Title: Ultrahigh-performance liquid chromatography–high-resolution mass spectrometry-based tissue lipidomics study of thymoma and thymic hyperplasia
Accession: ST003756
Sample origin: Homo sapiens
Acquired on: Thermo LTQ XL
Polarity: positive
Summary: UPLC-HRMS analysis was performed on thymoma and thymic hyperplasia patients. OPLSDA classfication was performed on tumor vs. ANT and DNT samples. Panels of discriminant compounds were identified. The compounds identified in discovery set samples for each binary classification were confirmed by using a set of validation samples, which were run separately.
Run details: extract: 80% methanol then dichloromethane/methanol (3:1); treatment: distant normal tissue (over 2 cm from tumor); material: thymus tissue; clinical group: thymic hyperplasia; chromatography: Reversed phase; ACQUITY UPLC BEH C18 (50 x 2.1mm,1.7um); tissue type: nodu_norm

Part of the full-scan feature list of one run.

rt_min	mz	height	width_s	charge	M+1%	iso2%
1.32	770.491	5.3e3	7	-	-	-
1.32	685.574	5.2e3	4	-	-	-
1.32	1132.692	4.9e3	6	-	-	-
1.32	504.296	4.7e3	8	-	-	-
1.32	247.234	4.1e3	13	-	-	-
1.33	1198.023	3.1e4	6	1	80	-
1.33	691.526	2.8e4	5	1	40	-
1.33	340.393	2.2e4	6	1	22	-
1.33	431.383	1.3e4	9	1	24	-
1.33	344.261	1.3e4	5	-	-	-
1.33	685.516	1.2e4	6	-	-	-
1.33	707.499	1.2e4	7	1	40	-
1.33	146.165	1.2e4	7	-	-	-
1.33	916.750	1.0e4	5	-	-	-
1.33	686.520	9.9e3	4	-	-	-
1.33	415.235	6.8e3	7	-	-	-
1.33	790.556	6.5e3	4	-	-	-
1.33	406.327	6.2e3	8	-	-	-
1.33	913.751	5.8e3	6	1	77	-
1.33	928.422	5.5e3	11	-	-	-
1.33	614.179	5.3e3	16	-	-	-
1.33	676.232	4.5e3	14	-	-	-
1.35	296.294	1.9e4	8	1	24	-
1.35	401.247	1.4e4	6	-	-	-
1.35	348.310	1.4e4	5	-	-	-
1.35	294.279	1.3e4	9	1	20	-
1.35	876.659	7.4e3	7	-	-	-
1.35	282.259	6.0e3	10	-	-	-
1.35	364.341	5.8e3	16	-	-	-
1.35	1093.458	5.0e3	9	-	-	-
1.35	299.313	4.5e3	8	-	-	-
1.36	589.564	1.4e4	9	1	43	-
1.36	472.356	8.1e3	14	-	-	-
1.36	461.303	7.9e3	7	-	-	-
1.36	459.307	5.0e3	13	-	-	-
1.36	325.321	4.7e3	8	-	-	-
1.38	308.294	1.4e4	9	-	-	-
1.38	546.435	1.4e4	6	-	-	-
1.40	832.632	7.7e3	7	1	41	-
1.40	946.607	5.4e3	6	-	-	-
